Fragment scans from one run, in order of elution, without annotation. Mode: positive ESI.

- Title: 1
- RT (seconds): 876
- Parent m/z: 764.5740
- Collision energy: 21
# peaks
100.8609:13
102.1277:100
103.1313:27
214.1959:12
746.2382:12

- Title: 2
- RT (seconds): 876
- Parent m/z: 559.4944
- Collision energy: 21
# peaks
113.1281:32
121.8713:35
148.1492:41
170.1540:100
231.0615:32
238.2442:35
240.2799:34
286.7317:36
356.8835:32
502.4255:41

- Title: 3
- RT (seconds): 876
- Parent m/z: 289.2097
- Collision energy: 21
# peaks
59.9445:12
82.8953:12
88.1121:100
140.0410:11
171.9706:13
184.9050:13
229.8058:12
269.0481:13
271.1701:12

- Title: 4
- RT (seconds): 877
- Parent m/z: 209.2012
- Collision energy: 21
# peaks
149.0233:4
167.0340:1
209.2011:100

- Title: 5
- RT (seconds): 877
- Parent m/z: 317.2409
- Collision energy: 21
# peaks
73.9665:10
98.9747:9
102.1277:100
156.1708:9
299.1615:9

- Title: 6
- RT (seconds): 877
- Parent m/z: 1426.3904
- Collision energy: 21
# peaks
221.0842:29
222.0854:8
225.0428:13
239.0944:10
281.0509:15
297.9981:5
299.0612:24
300.0618:7
306.2645:5
341.0173:11
355.0699:51
356.0706:16
357.0680:6
359.0282:13
369.1221:5
371.1011:10
372.1012:5
415.0380:5
429.0880:18
430.0895:11
431.0863:7
503.1058:5
1023.5001:4
1089.1538:4
1418.3571:5
1426.3916:100

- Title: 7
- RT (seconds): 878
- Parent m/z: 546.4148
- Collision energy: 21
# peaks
80.1032:36
156.1384:100
432.2423:32
463.0131:43

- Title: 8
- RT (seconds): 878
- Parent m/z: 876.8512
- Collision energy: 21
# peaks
151.0560:73
155.9905:69
214.2168:100
355.9862:74
392.4806:70
561.3870:73
683.4708:71
705.3814:66

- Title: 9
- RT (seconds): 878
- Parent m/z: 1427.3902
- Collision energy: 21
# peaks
221.0719:7
221.0847:31
225.0435:10
227.0394:7
239.0949:12
279.9923:7
281.0521:14
295.1040:8
299.0612:15
301.0567:10
355.0700:36
356.0705:20
357.0684:9
429.0895:11
430.0907:11
441.9024:7
456.3866:7
488.7293:7
507.8560:8
602.1765:7
661.1923:8
791.2924:8
1002.5775:8
1427.3923:100

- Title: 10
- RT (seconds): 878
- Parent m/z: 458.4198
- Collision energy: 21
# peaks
69.0180:70
88.1122:100
111.8834:73
122.8385:78
168.0807:69
218.8699:75
278.1875:79
285.1754:77

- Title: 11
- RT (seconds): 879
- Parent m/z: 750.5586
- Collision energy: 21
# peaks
88.1120:100
750.5582:57

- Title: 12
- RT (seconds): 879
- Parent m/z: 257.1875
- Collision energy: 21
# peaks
51.9628:1
77.0031:1
101.9813:1
152.8064:1
195.0122:4
195.7713:1
196.0051:1
257.1875:100

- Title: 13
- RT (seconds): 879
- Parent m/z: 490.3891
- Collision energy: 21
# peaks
100.1122:100
102.1280:37
137.8267:37
241.2377:35
245.2366:31
378.1903:46
432.2034:38

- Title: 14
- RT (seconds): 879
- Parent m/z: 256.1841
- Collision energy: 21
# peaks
125.1073:1
194.0092:5
256.1841:100

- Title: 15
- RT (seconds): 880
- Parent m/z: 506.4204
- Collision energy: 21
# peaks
54.9501:72
102.1279:65
106.8808:68
116.1070:72
124.9748:67
163.0960:65
193.1983:60
202.0897:100
365.8773:60

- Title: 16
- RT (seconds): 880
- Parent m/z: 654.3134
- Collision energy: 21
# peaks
88.1119:100
98.9935:21
149.1338:20
166.1724:21
262.9317:21
287.0314:22
287.0516:19
319.8193:19
466.9129:20
476.7041:23

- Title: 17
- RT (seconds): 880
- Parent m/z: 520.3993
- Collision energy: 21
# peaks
102.1278:82
105.9050:89
243.1530:99
264.8950:96
286.1126:100
287.0047:85
367.8853:90
418.4466:90

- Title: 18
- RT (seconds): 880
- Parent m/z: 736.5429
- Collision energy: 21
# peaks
107.9671:4
137.0146:3
162.1320:3
194.0170:3
253.1514:3
276.7084:3
396.9089:3
432.4900:3
476.5578:3
495.2667:4
551.3273:15
607.3898:13
663.4543:15
736.5422:100

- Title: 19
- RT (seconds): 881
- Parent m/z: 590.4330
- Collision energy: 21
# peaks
102.1278:100
126.9147:16
517.0140:15
564.1841:17
590.4300:37

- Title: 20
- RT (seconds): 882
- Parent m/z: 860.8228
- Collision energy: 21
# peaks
192.0608:10
288.9091:9
369.3516:100
589.8619:10

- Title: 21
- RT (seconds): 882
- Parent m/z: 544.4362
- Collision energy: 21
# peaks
62.0120:77
64.9774:100
71.9750:74
88.1037:74
104.1062:71
107.9436:68
167.9935:76
201.9336:66
310.7655:86
401.8512:84

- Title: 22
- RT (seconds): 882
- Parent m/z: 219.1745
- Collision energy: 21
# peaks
73.0185:2
117.0383:2
219.1744:100

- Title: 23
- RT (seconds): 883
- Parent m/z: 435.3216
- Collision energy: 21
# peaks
65.0689:44
66.0155:32
130.0185:41
435.3263:100

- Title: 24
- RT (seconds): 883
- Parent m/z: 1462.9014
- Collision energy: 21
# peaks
221.0844:29
222.0856:4
223.0642:4
225.0429:17
239.0948:12
281.0513:18
282.0512:6
285.0090:8
295.1028:9
299.0607:17
328.7005:4
341.0188:8
355.0699:51
356.0695:14
359.0293:18
361.0251:4
371.1015:4
384.6840:3
415.0356:8
429.0894:21
430.0885:5
458.7896:4
503.1059:4
643.7906:4
839.0583:4
1462.8981:100

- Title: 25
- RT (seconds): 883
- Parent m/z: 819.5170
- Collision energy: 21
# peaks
156.1749:100
157.9756:62
267.7599:70
425.5169:65
516.7003:62
639.3602:82
787.1594:71

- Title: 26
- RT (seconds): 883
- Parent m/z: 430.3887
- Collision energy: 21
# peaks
59.0278:4
60.0808:11
64.9775:11
138.9647:3
158.9641:100
276.8853:3
311.2959:4
430.3883:8

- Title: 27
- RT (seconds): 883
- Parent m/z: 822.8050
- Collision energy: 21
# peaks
110.0475:19
122.0455:21
369.3510:100
412.0814:20
625.0422:26

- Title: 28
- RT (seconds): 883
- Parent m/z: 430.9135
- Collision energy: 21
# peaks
60.0808:7
64.9775:12
121.0237:3
158.9640:100
211.8688:3
246.9049:4
391.1537:3
430.9161:17

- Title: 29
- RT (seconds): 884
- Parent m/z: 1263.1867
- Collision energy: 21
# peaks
147.1172:11
221.8648:11
396.4785:13
478.7183:13
502.4565:12
1263.1857:100

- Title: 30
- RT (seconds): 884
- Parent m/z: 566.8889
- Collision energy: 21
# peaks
64.9774:39
153.9683:32
158.9639:100
167.0349:38
230.0658:36
282.2799:41
282.2982:54
283.2835:74
300.3085:42
310.3100:79
311.3143:80
327.3367:49
328.3406:84
430.9137:96
436.8138:33
524.4437:37

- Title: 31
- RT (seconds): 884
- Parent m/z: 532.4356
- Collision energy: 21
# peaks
142.1227:100
380.4392:26
405.8775:27
503.6663:29

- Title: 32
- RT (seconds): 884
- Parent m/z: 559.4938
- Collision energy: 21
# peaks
78.9913:46
475.3986:79
517.4462:100

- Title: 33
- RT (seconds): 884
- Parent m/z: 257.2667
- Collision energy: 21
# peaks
55.0248:1
157.1624:1
194.0095:1
195.0122:2
196.0053:1
257.2668:100

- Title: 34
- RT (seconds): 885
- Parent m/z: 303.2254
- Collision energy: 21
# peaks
101.8982:7
102.1277:100
103.9329:8
138.0602:7

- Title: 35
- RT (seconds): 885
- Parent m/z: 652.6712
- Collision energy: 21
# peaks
88.1120:100
108.0909:7
291.1194:7
477.1018:7
565.5665:25
577.3063:8
652.6675:23

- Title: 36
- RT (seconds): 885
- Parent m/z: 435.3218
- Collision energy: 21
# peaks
51.0207:55
56.9666:56
80.0090:59
107.9486:65
170.1207:61
206.1826:53
216.8066:59
391.2845:100

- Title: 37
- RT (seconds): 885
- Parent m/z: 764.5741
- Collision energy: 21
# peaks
102.1277:100
764.5742:37

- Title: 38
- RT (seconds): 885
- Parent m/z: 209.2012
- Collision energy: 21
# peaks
149.0233:4
167.0341:1
209.2011:100

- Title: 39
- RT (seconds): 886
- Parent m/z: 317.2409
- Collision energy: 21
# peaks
98.1353:11
102.1277:100
109.0987:8
167.8040:9
178.8840:8
192.0478:10
238.2381:9
308.7464:9

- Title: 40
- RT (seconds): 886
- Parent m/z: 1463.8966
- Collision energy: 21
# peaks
221.0846:21
225.0430:24
299.0613:24
301.0632:13
353.8776:14
355.0695:44
356.0717:22
359.0312:21
429.0896:17
656.0422:16
1031.6736:14
1392.8569:13
1463.8978:100

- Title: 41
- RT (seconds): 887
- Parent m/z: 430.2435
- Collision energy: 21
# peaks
60.0807:8
64.9775:11
76.0454:4
88.0714:3
98.9843:5
122.9423:4
145.8770:4
158.9640:100
242.0015:4
274.7387:4
342.0225:5
409.0293:4
417.5118:4
430.2425:42

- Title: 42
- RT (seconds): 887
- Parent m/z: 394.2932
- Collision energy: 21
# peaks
71.0855:35
150.0264:50
151.0279:27
209.1172:100
304.2824:35
305.6894:32

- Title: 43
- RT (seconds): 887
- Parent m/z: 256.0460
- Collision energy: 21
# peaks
125.1072:13
194.0093:67
256.0459:100

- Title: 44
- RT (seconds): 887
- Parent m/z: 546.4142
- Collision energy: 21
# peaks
59.0643:29
65.9424:27
69.0647:30
105.0842:35
134.9329:27
146.0847:32
156.1386:100
218.7849:28
415.2782:30

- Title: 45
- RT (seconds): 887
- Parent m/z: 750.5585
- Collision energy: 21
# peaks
88.1120:100
750.5578:56

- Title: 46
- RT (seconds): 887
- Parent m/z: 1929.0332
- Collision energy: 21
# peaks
556.0708:100
1615.3201:89
1767.0748:78

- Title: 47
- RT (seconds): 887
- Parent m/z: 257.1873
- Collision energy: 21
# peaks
53.9143:1
148.8191:1
195.0128:2
196.0058:2
202.0896:2
257.1875:100

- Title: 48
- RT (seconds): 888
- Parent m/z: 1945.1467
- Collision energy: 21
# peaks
171.0045:82
211.4276:81
215.1998:85
249.4040:80
284.7153:78
464.9985:83
625.0536:100
730.1865:99
731.3389:98
753.2646:92

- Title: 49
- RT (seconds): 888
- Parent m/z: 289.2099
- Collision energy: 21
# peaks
52.0792:9
55.0644:11
88.1121:100
151.8153:12
151.9175:11
261.1999:11
269.0166:10

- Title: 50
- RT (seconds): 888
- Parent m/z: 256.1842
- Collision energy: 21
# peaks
88.0757:1
125.1072:1
194.0093:5
256.1841:100

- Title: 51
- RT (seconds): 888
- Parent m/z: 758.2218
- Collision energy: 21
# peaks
102.1278:4
144.1715:3
149.0451:9
183.9305:3
184.0728:4
185.8215:3
195.0495:3
221.0855:7
225.0434:6
239.0959:5
247.1830:3
249.9035:3
251.8627:3
266.2800:3
281.0515:11
299.0619:27
341.0175:8
355.0708:13
359.0290:12
401.0620:3
415.0355:16
429.0885:13
475.8273:3
482.2720:3
490.8237:3
503.1070:15
715.1331:3
758.2216:100

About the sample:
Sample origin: Homo sapiens; human cytomegalovirus
Mass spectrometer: Thermo Orbitrap Exploris 240
Run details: strain: primary human foreskin fibroblasts (HFF); time: 72 hours post infection; method: positive mode, reversed phase C18; treatment: HCMV infection with vehicle (water); material: cultured primary fibroblast cells; chromatography: Reversed phase; Phenomenex Kinetex C18 (100 x 2.1mm,2.6um)
Project: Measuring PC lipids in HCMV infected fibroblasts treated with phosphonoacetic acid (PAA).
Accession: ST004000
